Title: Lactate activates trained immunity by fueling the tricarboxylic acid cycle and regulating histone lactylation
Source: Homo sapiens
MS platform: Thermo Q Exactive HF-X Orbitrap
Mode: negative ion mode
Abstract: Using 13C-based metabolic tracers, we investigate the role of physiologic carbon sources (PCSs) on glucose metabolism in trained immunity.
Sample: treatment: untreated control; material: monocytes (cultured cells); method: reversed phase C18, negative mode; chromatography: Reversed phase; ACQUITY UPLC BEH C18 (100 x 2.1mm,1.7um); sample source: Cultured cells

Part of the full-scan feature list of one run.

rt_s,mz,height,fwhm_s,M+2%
742,523.3316,3.4e3,10,-
742,477.1985,3.4e3,10,-
742,424.2643,3.2e3,12,-
742,618.5060,2.7e3,14,-
742,631.5192,2.7e3,12,-
742,419.3142,1.1e4,4,-
742,570.3414,4.6e3,9,-
742,391.2740,2.6e3,9,-
742,428.3754,2.3e3,5,-
742,421.2635,1.9e3,6,-
743,617.5037,6.6e3,15,-
743,420.3180,3.9e3,4,-
743,535.3862,2.3e3,12,-
743,551.4687,1.8e3,6,-
743,435.3155,1.8e3,10,-
744,569.3388,1.2e4,13,-
744,560.4787,1.0e4,11,-
744,627.5238,6.8e3,17,-
744,647.5307,6.5e3,16,21
744,409.2455,3.5e3,13,-
744,537.3474,3.2e3,18,-
744,471.2633,3.0e3,11,-
744,590.4810,2.5e3,8,-
744,421.3000,2.3e3,13,-
744,429.1515,2.3e3,8,-
744,456.2542,2.1e3,9,-
744,431.3027,1.8e3,10,-
744,524.3345,1.8e3,4,-
745,619.4249,3.8e3,5,-
745,481.1854,2.0e3,9,-
745,609.4341,4.6e3,5,-
745,452.3133,2.2e3,4,-
745,438.2801,1.8e3,13,-
745,391.3040,2.7e3,14,-
745,561.4818,2.6e3,11,-
746,393.2946,9.1e3,19,-
746,645.4107,3.0e3,4,-
746,573.4545,2.1e3,7,-
747,634.4357,4.1e3,5,-
747,436.2842,3.7e3,13,-
747,440.3623,2.5e3,5,-
747,640.2490,2.1e3,6,-
747,605.4475,1.8e3,7,-
747,459.2380,5.4e3,10,-
747,598.2757,2.2e3,10,-
748,439.3590,8.6e3,4,-
748,594.2421,3.4e3,7,-
748,552.2689,3.0e3,10,-
748,526.2534,2.0e3,7,-
748,530.2870,2.0e3,23,-
748,620.2592,6.1e3,9,-
748,391.3039,2.6e3,7,-
749,481.3138,1.8e3,21,-
749,451.4530,1.8e3,5,-
749,425.3644,7.1e3,5,-
749,391.2747,2.6e3,18,-
749,463.2656,1.9e3,5,-
750,454.3910,2.9e3,6,-
751,618.4807,1.3e4,5,9
751,546.3935,3.2e3,7,-
752,464.3154,2.6e3,14,-
752,391.3048,2.4e3,6,-
753,588.4782,2.4e3,11,-
753,459.3700,1.9e3,6,-
753,462.2998,1.6e4,16,-
753,552.5001,3.8e3,9,-
753,397.3694,2.1e3,6,-
753,613.4360,2.1e3,11,-
754,638.5481,1.8e3,9,-
754,598.5070,6.4e3,10,-
754,439.4165,3.1e3,5,-
754,594.8834,2.9e3,7,-
754,585.3308,1.9e4,6,12
754,393.2945,7.2e3,5,-
755,621.4105,6.3e3,5,-
756,444.2893,4.7e3,14,-
756,463.3030,4.0e3,14,-
756,526.4482,3.9e3,6,-
756,638.4434,2.6e3,5,-
756,585.4325,1.2e4,5,-
756,391.3044,2.2e3,6,-
757,631.4394,1.1e4,5,-
757,582.5122,4.9e3,13,-
757,637.5443,4.6e3,11,-
757,504.3102,3.0e3,2,-
757,623.4075,2.1e3,8,-
758,583.5156,2.4e3,10,-
758,574.4529,7.2e3,5,-
760,474.2578,3.6e3,5,-
760,619.3906,1.9e3,7,-
760,533.4580,4.9e3,13,-
760,617.3675,2.0e3,6,-
761,610.5451,2.1e3,16,-
761,599.3550,2.1e3,4,-
762,594.5122,1.6e4,10,-
762,445.3695,4.8e3,5,-
762,600.3629,3.0e3,7,-
762,426.3678,2.0e3,6,-
763,608.3606,4.1e3,11,-
765,425.3644,6.8e3,6,-
